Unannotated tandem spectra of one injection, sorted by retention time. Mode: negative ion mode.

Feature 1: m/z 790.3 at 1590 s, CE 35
mass: 728.4,729.4,738.1,747.4,754.3,755.3,756.3,772.3,773.4,774.4
Height: 12,7,5,5,6,20,14,100,61,8

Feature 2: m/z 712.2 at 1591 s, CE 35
mass: 381.0,382.1,384.1,459.2,502.8,547.0,666.0,676.4,691.0,694.5
Height: 14,5,31,5,11,100,6,9,7,10

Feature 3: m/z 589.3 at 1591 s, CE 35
mass: 328.2,474.4,536.3,543.1,544.4,553.3,554.4,571.3,572.4
Height: 4,3,7,8,3,7,51,100,4

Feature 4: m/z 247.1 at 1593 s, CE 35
mass: 148.0,155.1,199.1,203.2
Height: 4,11,100,4

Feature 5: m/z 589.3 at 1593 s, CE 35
mass: 424.3,536.2,543.4,544.4,553.7,554.3,567.0,571.4,572.5
Height: 3,2,3,2,9,50,2,100,3

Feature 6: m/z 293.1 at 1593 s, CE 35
mass: 127.9,156.0,164.0,173.9,225.2,247.0,249.2,259.2,275.2
Height: 8,4,16,2,9,3,8,5,100

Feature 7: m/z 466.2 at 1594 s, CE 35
mass: 218.2,241.2,301.0,422.3,448.2
Height: 4,5,4,100,4

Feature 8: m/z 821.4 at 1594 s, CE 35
mass: 454.6,591.5,656.2,666.4,689.3,695.5,706.4,786.4,803.3,804.3
Height: 3,100,4,4,16,2,35,5,49,10

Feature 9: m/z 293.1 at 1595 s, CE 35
mass: 128.0,164.1,247.2,249.2,259.1,275.2
Height: 7,19,5,7,4,100

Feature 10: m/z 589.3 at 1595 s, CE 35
mass: 536.2,543.0,553.5,554.4,571.3,572.4
Height: 3,4,8,50,100,2

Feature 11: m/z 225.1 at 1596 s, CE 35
mass: 154.1,163.2,181.1,207.1
Height: 4,3,100,4

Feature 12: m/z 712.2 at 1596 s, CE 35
mass: 381.2,384.1,502.9,547.0,574.3,596.5,649.4,665.8,667.5,694.3
Height: 21,52,44,100,13,9,17,11,10,18

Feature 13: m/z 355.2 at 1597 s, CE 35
mass: 127.0,127.9,145.0,198.2,209.2,242.3,264.0,308.9,311.3,337.3
Height: 14,3,12,2,9,4,3,7,3,100

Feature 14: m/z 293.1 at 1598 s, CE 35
mass: 128.0,164.0,225.2,249.2,275.1
Height: 5,14,3,7,100

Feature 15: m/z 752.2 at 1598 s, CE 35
mass: 569.3,670.3,688.3,704.5,706.3,716.3,728.4,733.5,734.3,735.2
Height: 2,10,9,10,3,9,6,4,100,6

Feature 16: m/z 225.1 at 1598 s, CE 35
mass: 154.1,163.2,181.1,207.0
Height: 4,4,100,4

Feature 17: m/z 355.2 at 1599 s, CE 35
mass: 127.0,145.1,240.2,242.1,263.2,309.0,311.3,337.3
Height: 12,19,30,20,8,11,22,100

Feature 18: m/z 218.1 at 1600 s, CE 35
mass: 87.9,146.1
Height: 100,11

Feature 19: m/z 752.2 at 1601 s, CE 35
mass: 458.4,501.3,509.3,569.1,626.3,670.4,688.3,704.4,734.3,737.0
Height: 4,3,4,3,2,13,5,3,100,3

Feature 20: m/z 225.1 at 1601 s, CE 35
mass: 153.9,163.2,181.1,207.0
Height: 6,5,100,5

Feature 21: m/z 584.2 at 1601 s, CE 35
mass: 322.0,339.2,340.3,358.2,437.2,468.4,540.4,566.3
Height: 3,4,8,3,9,3,2,100

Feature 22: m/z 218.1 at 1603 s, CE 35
mass: 88.0,146.0
Height: 100,12

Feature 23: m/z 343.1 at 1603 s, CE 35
mass: 112.9,118.9,143.0,161.1,179.0,227.1,275.2,297.1,299.1,325.1
Height: 20,27,16,20,100,10,7,8,19,17

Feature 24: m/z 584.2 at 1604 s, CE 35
mass: 339.4,340.3,358.3,419.3,437.1,467.3,468.3,540.3,566.2
Height: 5,13,4,2,14,2,3,3,100

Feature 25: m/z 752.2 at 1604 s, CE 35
mass: 495.5,501.1,587.2,622.4,670.3,688.4,693.2,704.5,716.2,734.3
Height: 2,2,2,4,13,7,3,5,6,100

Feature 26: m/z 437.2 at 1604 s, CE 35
mass: 218.2,271.0,272.1,326.2,337.6,339.3,347.2,390.9,393.3,419.2
Height: 100,5,36,9,6,6,7,9,10,10

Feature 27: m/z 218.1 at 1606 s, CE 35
mass: 87.9,146.0,187.1
Height: 100,10,4

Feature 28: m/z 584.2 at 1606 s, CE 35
mass: 340.2,358.1,437.2,566.3
Height: 8,3,8,100

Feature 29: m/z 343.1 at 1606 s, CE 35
mass: 143.0,160.9,178.9,228.3,231.1,275.2,282.9,295.1,299.2,326.1
Height: 18,11,100,7,15,12,9,6,8,7

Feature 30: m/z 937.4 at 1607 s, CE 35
mass: 827.2,875.5,884.5,892.7,901.4,902.5,919.4,920.5
Height: 3,24,5,2,8,21,100,4

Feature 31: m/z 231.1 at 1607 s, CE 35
mass: 187.1
Height: 100

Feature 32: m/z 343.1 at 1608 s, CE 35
mass: 100.9,112.9,119.0,143.1,149.0,161.0,178.9,231.1,275.3,307.0
Height: 10,44,13,23,9,13,100,9,17,15

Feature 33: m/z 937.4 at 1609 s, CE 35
mass: 773.3,858.5,872.1,875.5,889.2,893.5,901.5,902.4,919.4,920.5
Height: 4,3,2,11,6,3,7,28,100,4

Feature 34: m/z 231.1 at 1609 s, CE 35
mass: 187.1,213.2
Height: 100,3

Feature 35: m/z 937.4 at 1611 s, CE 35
mass: 729.5,730.2,822.4,858.2,875.5,889.6,901.6,902.4,919.5,920.4
Height: 2,4,8,4,10,5,8,14,100,4

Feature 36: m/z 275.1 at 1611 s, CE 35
mass: 127.0,128.0,145.9,154.0,164.0,197.1,208.2,231.1,257.2
Height: 4,7,5,100,5,3,23,2,4

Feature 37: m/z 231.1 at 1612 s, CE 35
mass: 187.1
Height: 100

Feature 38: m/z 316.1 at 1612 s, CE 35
mass: 281.2,298.1
Height: 16,100

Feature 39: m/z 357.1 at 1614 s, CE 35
mass: 128.0,146.0,209.1,228.0,267.0,280.1,311.0,312.8,313.6,339.1
Height: 26,27,7,6,5,17,6,9,9,100

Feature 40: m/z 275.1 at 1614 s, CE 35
mass: 127.1,128.0,146.0,154.0,208.1,213.1,231.1,241.1,257.1
Height: 3,4,3,100,23,4,4,2,5

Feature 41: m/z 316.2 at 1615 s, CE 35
mass: 281.1,298.2
Height: 18,100

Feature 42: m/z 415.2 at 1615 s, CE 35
mass: 328.2,341.3,371.2,379.2,385.4,397.2
Height: 3,7,100,3,3,4

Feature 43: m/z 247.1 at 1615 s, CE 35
mass: 148.0,155.1,199.1,203.1
Height: 3,10,100,4

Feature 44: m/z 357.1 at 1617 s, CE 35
mass: 127.9,146.0,181.0,209.1,280.0,294.8,313.3,321.1,338.3,339.2
Height: 14,16,7,20,33,8,10,10,7,100

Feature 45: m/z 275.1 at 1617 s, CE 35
mass: 128.0,138.0,146.1,154.0,164.1,208.1,257.1
Height: 5,3,4,100,3,21,5

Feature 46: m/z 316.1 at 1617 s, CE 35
mass: 281.1,298.2
Height: 21,100

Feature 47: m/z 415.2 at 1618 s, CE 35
mass: 341.3,371.2,385.3,397.3
Height: 7,100,4,4

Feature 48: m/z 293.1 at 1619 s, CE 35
mass: 127.9,164.0,249.2,275.1
Height: 8,15,5,100

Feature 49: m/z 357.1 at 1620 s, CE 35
mass: 128.1,146.1,209.0,210.1,227.1,280.1,313.3,321.0,339.2,340.3
Height: 8,14,17,5,4,37,4,8,100,6

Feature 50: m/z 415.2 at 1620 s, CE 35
mass: 328.4,341.2,371.2,397.2
Height: 4,8,100,4

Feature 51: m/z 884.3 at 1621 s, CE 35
mass: 622.4,848.3,866.4
Height: 6,3,100

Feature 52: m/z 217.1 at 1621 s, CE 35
mass: 181.0,187.1,199.2
Height: 2,100,2

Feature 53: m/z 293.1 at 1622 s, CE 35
mass: 128.0,164.0,249.2,275.1
Height: 6,17,7,100

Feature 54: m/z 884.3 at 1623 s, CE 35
mass: 622.3,720.4,848.3,866.3
Height: 6,2,5,100

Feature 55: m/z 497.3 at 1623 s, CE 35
mass: 223.1,256.3,351.2,429.4,430.1,439.4,451.0,453.1,479.2,488.7
Height: 100,10,27,10,6,7,5,6,8,10

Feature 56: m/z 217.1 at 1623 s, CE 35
mass: 187.1,199.0
Height: 100,2

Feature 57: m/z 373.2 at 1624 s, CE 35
mass: 224.5,227.0,329.5,330.3,338.2,339.3,355.5,356.2,357.2
Height: 2,5,3,2,3,27,7,100,7

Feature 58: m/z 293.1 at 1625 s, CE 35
mass: 128.0,164.1,249.3,275.1
Height: 9,21,6,100

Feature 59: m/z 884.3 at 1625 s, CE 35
mass: 622.4,640.4,711.2,720.3,848.3,866.4
Height: 6,2,2,4,6,100

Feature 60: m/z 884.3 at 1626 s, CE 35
mass: 600.4,622.3,623.2,720.4,721.4,849.3,866.4,867.4
Height: 2,4,6,3,3,7,47,100

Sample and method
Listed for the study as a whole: food metagenome, blank sample
Mass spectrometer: LTQ-FT (Thermo Fisher Scientific)
Sample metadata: organism: food metagenome; food: Pork hum
Dataset: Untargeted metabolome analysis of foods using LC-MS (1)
